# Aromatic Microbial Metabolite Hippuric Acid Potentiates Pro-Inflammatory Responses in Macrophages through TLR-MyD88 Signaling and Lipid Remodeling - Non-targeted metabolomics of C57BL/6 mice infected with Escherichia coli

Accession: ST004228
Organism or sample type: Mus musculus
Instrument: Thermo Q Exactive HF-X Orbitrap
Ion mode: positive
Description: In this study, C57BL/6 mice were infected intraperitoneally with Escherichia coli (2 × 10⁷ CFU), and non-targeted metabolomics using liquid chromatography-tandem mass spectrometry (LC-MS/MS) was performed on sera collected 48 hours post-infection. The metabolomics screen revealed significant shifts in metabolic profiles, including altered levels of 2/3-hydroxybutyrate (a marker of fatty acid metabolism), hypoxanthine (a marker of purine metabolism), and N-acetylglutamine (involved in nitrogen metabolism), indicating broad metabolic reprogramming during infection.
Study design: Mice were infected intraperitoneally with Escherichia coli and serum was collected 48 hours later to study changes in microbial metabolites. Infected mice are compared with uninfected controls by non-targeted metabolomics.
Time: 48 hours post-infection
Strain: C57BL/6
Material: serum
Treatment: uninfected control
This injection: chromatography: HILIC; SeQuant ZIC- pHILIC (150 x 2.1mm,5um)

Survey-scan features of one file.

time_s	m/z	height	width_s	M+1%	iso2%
508	203.1396	8.6e6	4	8	-
508	171.1133	8.0e6	4	-	-
509	126.0223	4.3e7	3	-	-
511	120.0659	3.9e8	10	5	1
512	120.0659	4.0e8	3	5	1
512	125.0764	3.9e7	11	-	-
512	102.0553	3.9e7	10	4	1
512	74.0603	1.3e7	9	3	-
513	135.1020	8.0e6	27	-	-
517	132.0659	1.2e7	3	-	-
517	127.0256	8.7e6	11	-	-
518	126.0223	4.5e8	9	0	5
518	251.0373	3.3e7	10	4	9
520	258.1107	1.5e9	10	9	1
520	132.0660	6.8e7	4	-	-
520	104.1073	2.8e7	8	5	-
520	143.0490	2.1e7	12	2	17
520	64.5266	1.5e7	10	-	-
520	64.5272	1.1e7	10	-	-
520	184.0739	7.3e6	10	8	-
521	132.0771	2.0e8	3	-	-
521	198.0978	6.2e7	27	6	-
521	180.0871	1.4e7	18	7	-
522	90.0553	5.0e7	3	-	-
523	132.0665	9.3e7	4	5	-
524	309.1298	1.2e7	9	13	-
526	230.0963	7.1e7	11	9	4
526	132.0671	7.1e7	6	6	-
526	186.1065	9.6e6	11	12	-
528	132.0770	3.2e9	8	5	1
528	90.0552	2.1e8	4	4	-
529	270.1189	1.5e7	11	13	-
530	90.0552	2.4e8	9	3	-
530	132.0743	2.7e7	9	-	-
530	114.0666	1.2e7	10	5	-
530	94.0624	9.3e6	12	-	-
530	132.0727	8.7e6	9	-	-
531	133.0741	3.9e7	9	6	-
531	132.0801	2.6e7	8	15	63
531	132.0809	1.2e7	4	-	-
531	263.1467	8.5e6	8	8	-
532	90.0553	1.9e8	6	4	-
533	132.0771	3.5e9	8	0	-
535	147.0768	4.2e7	3	-	-
535	129.0663	2.9e7	6	4	-
535	203.0531	2.3e7	10	5	-
536	212.0956	1.0e8	32	-	-
536	110.0274	2.1e7	7	2	3
538	147.0768	4.9e8	3	-	-
538	130.0504	1.7e8	3	-	-
538	219.0981	7.6e6	9	9	-
542	148.0800	1.3e8	10	-	-
545	293.1460	9.3e6	11	-	-
546	84.0447	2.2e8	8	6	-
546	148.0738	1.7e7	13	9	-
546	102.0553	1.1e7	15	-	-
547	147.0767	2.4e9	9	6	1
547	130.0502	9.5e8	10	6	1
547	148.0607	2.8e7	4	-	-
547	101.0713	2.4e7	9	5	-
548	84.0447	2.1e8	8	6	-
548	171.0768	1.2e7	15	10	-
548	169.0588	9.9e6	15	7	-
549	84.0446	1.8e8	3	7	-
549	158.1544	2.8e7	15	9	-
549	146.0930	1.1e7	9	15	-
550	147.0767	2.1e9	6	0	1
550	194.0851	8.0e6	47	-	-
551	130.0503	7.2e8	9	6	-
552	148.0607	6.5e7	6	6	1
552	158.1544	2.9e7	8	-	-
552	133.0611	2.2e7	4	-	-
552	154.0746	9.8e6	10	-	-
554	131.0536	2.3e7	4	-	-
557	133.0611	3.8e7	6	4	-
557	599.6158	9.2e6	10	104	-
558	118.0866	7.9e6	29	-	-
559	135.1019	8.5e6	42	-	-
560	106.0502	9.9e6	3	-	-
560	144.0660	7.1e6	5	6	-
561	76.0396	8.1e6	3	-	-
563	162.0766	3.9e7	9	6	1
564	184.0739	4.8e7	15	4	-
564	194.0852	9.1e6	7	-	-
564	144.0660	8.1e6	6	5	-
566	212.0957	1.3e8	35	0	-
566	106.0502	8.7e7	5	3	1
566	135.1020	8.9e6	14	-	-
567	227.1144	7.8e6	7	8	-
568	106.0502	8.7e7	7	3	1
568	76.0396	3.1e7	8	2	-
568	110.0573	1.0e7	7	-	-
569	104.0709	2.0e7	33	-	-
572	118.0615	5.2e7	8	3	-
572	134.0452	1.3e7	11	3	-
572	194.0851	9.4e6	7	-	-
572	149.0238	7.4e6	46	-	-
575	113.0713	3.0e7	12	5	-
577	176.1034	6.0e8	11	0	1
577	159.0769	2.3e8	11	0	1
577	177.1067	4.0e7	11	3	1
577	276.1196	3.6e7	10	11	1
577	113.0713	3.1e7	11	5	-
577	160.0802	1.5e7	9	3	-
577	116.0710	9.5e6	10	5	-
577	351.1992	8.9e6	8	13	-
577	194.0851	8.3e6	6	-	-
578	198.0854	7.9e6	7	7	-
581	194.0851	7.9e6	6	-	-
585	176.0675	1.4e7	6	4	1
589	135.1020	7.9e6	14	-	-
591	235.0931	1.5e7	9	8	1
592	241.0317	2.4e7	10	6	9
593	249.0460	8.9e6	10	-	-
594	104.0709	2.7e7	31	5	1
595	212.0957	8.6e7	14	-	-
595	122.0816	8.8e6	18	4	1
596	104.0710	2.7e7	12	5	-
599	122.0817	8.8e6	6	-	-
607	212.0957	7.9e7	11	-	-
608	135.1020	8.0e6	32	-	-
613	212.0957	8.7e7	7	-	-
613	194.0852	7.5e6	6	-	-
618	427.0961	1.1e7	12	12	8
621	104.0709	2.1e7	15	-	-
636	122.0816	7.3e6	6	-	-
638	135.1019	7.8e6	14	-	-
644	104.0709	2.0e7	21	-	-
644	135.1021	7.2e6	5	-	-
656	135.1020	7.5e6	10	-	-
658	307.0839	7.5e6	10	22	-
658	122.0817	7.4e6	8	-	-
662	212.0957	7.9e7	11	-	-
664	193.9984	4.9e7	6	-	-
669	113.1638	1.0e7	4	-	-
669	135.1020	7.9e6	17	-	-
670	104.1073	3.1e7	4	-	-
673	176.9717	1.3e8	19	1	1
673	104.1073	8.1e7	3	-	-
673	193.9984	6.0e7	17	-	-
673	352.9359	2.9e7	112	-	-
675	212.0956	9.2e7	18	0	-
675	210.0614	4.9e7	11	6	1
676	113.1638	1.3e8	4	6	-
677	113.1638	2.9e8	8	3	-
678	104.1073	3.8e8	8	-	-
680	104.1072	5.9e8	3	7	-
681	104.1073	6.2e8	6	7	-
683	113.1638	3.2e8	11	5	-
685	104.1073	7.0e8	6	6	-
685	113.1638	3.2e8	6	5	-
688	212.0956	7.2e7	9	-	-
689	170.0929	9.8e6	18	-	-
689	135.1019	7.8e6	17	-	-
694	104.0710	1.2e7	16	-	-
697	212.0956	7.4e7	10	-	-
699	170.0929	1.4e7	14	-	-
705	212.0957	7.2e7	9	-	-
707	104.0709	1.2e7	10	-	-
714	170.0929	1.6e7	19	7	-
720	62.0604	1.3e7	5	-	-
722	203.1509	3.4e7	14	8	-
722	62.0604	1.4e7	5	3	-
726	193.9984	3.2e7	10	-	-
726	170.0929	1.4e7	10	-	-
728	176.9717	6.5e7	10	-	-
728	62.0604	2.0e7	8	-	-
732	156.0773	1.5e7	18	-	-
738	212.0957	6.9e7	7	-	-
738	189.1603	2.7e7	14	0	1
738	104.0709	1.1e7	8	-	-
741	156.0772	2.4e7	8	-	-
751	156.0772	3.3e7	10	-	-
754	104.0709	1.2e7	16	-	-
758	165.0885	7.5e6	11	-	-
759	176.9717	5.5e7	7	-	-
760	193.9984	2.7e7	7	-	-
763	156.0772	4.0e7	5	-	-
763	133.0975	1.3e7	5	-	-
766	116.0710	1.1e7	7	-	-
767	110.0716	7.5e6	38	-	-
768	193.9984	2.6e7	11	-	-
768	104.0709	1.1e7	14	-	-
768	165.0885	8.9e6	12	-	-
774	212.0956	7.1e7	16	0	-
774	165.0885	8.6e6	15	-	-
777	156.0772	4.4e7	10	-	-
778	193.9984	2.6e7	11	-	-
778	161.1289	1.7e7	12	7	-
778	104.0709	1.1e7	7	-	-
782	212.0957	7.3e7	11	-	-
786	137.0714	9.7e6	16	6	1
787	176.9717	5.3e7	23	-	-
787	110.0716	7.3e6	28	-	-
792	104.0709	1.1e7	10	-	-
795	104.0709	1.0e7	7	-	-
800	193.9984	2.5e7	16	-	-
803	147.1132	7.4e6	5	-	-
806	130.0866	7.2e6	5	-	-
807	147.1132	5.8e7	5	-	-
